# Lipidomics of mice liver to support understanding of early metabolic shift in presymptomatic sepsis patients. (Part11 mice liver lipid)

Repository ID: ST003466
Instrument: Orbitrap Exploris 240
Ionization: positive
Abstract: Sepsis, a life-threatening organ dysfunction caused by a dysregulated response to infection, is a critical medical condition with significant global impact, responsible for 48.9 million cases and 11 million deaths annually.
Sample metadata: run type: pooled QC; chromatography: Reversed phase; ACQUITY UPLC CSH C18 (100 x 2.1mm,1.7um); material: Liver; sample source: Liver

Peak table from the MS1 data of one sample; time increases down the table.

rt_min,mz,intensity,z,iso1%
6.56,846.121,4.2e5,-,-
6.56,856.586,4.0e5,-,-
6.57,738.507,4.4e6,1,43
6.57,759.590,1.6e6,1,66
6.57,882.280,4.2e5,-,-
6.58,916.194,1.6e6,1,39
6.58,968.259,1.4e6,1,88
6.58,570.547,1.2e6,1,45
6.58,798.528,7.4e5,1,35
6.58,742.560,6.7e5,1,52
6.58,814.537,4.1e5,-,-
6.59,776.522,2.6e6,1,53
6.59,778.535,1.7e6,1,51
6.59,882.601,7.6e5,1,63
6.59,730.537,3.6e5,-,-
6.61,369.352,4.9e6,-,-
6.61,795.573,3.0e6,1,39
6.61,942.228,1.3e6,-,-
6.61,767.535,7.4e5,-,-
6.61,954.243,6.4e5,-,-
6.61,788.522,5.8e5,-,-
6.61,944.225,4.5e5,-,-
6.61,397.754,4.2e5,2,56
6.62,790.537,2.9e6,1,55
6.63,752.522,1.0e6,1,63
6.63,893.302,5.2e5,1,66
6.63,401.739,4.6e5,-,-
6.64,370.355,1.5e6,-,-
6.64,858.600,8.4e5,1,54
6.64,371.241,5.5e5,-,-
6.65,768.554,1.0e6,1,62
6.65,371.264,9.7e5,2,54
6.65,835.576,5.0e5,-,-
6.65,892.301,4.9e5,-,-
6.65,766.574,4.2e5,-,-
6.65,282.905,3.8e5,-,-
6.65,214.918,3.8e5,-,-
6.65,820.584,3.5e5,-,-
6.66,986.216,1.2e6,1,86
6.67,1000.268,2.2e6,-,-
6.67,941.229,1.2e6,-,-
6.67,578.478,5.1e5,1,41
6.67,955.244,4.9e5,-,-
6.68,1001.269,2.3e6,1,83
6.68,943.227,6.7e5,-,-
6.68,836.541,4.1e5,-,-
6.68,331.248,3.7e5,-,-
6.69,725.556,3.2e6,1,44
6.69,714.506,2.7e6,1,46
6.69,962.529,9.5e5,-,-
6.69,990.525,5.8e5,-,-
6.70,864.623,6.9e5,-,-
6.71,913.527,6.6e5,-,-
6.71,629.194,4.1e5,-,-
6.73,891.524,1.5e6,1,60
6.73,423.264,9.6e5,-,-
6.74,836.198,5.2e6,1,84
6.74,1254.327,1.5e6,-,-
6.74,1262.315,1.1e6,2,148
6.74,801.161,1.0e6,1,80
6.74,861.545,7.4e5,-,-
6.74,926.521,5.6e5,-,-
6.75,928.592,1.7e6,-,-
6.75,1230.331,1.6e6,-,-
6.75,860.037,1.5e6,-,-
6.75,201.768,1.2e6,-,-
6.75,893.189,9.5e5,-,-
6.75,628.193,9.5e5,-,-
6.75,895.193,8.9e5,-,-
6.76,1231.331,3.1e6,1,80
6.76,520.225,1.6e6,1,55
6.76,879.656,9.7e5,-,-
6.76,762.505,5.6e5,-,-
6.77,825.544,4.7e6,2,95
6.77,203.086,3.7e6,-,-
6.77,640.232,3.0e6,1,64
6.77,1220.339,3.0e6,2,201
6.77,201.646,3.0e6,2,21
6.77,846.530,3.0e6,1,38
6.77,201.639,1.7e6,-,-
6.77,1271.311,1.3e6,-,-
6.77,1288.797,6.5e5,-,-
6.77,1236.312,6.4e5,2,140
6.78,1228.324,3.3e6,2,138
6.78,817.558,3.0e6,2,123
6.78,422.762,2.3e6,-,-
6.78,859.537,1.7e6,1,44
6.78,1263.319,1.4e6,-,-
6.78,1271.812,9.4e5,-,-
6.78,1278.320,9.2e5,-,-
6.78,781.560,8.1e5,-,-
6.78,227.451,6.9e5,-,-
6.79,807.651,4.0e6,-,-
6.79,829.054,2.7e6,-,-
6.79,1293.805,1.3e6,-,-
6.79,929.592,8.6e5,-,-
6.80,890.523,3.4e6,-,-
6.80,1231.835,3.4e6,1,47
6.80,1254.831,2.3e6,2,117
6.80,1229.827,1.8e6,1,54
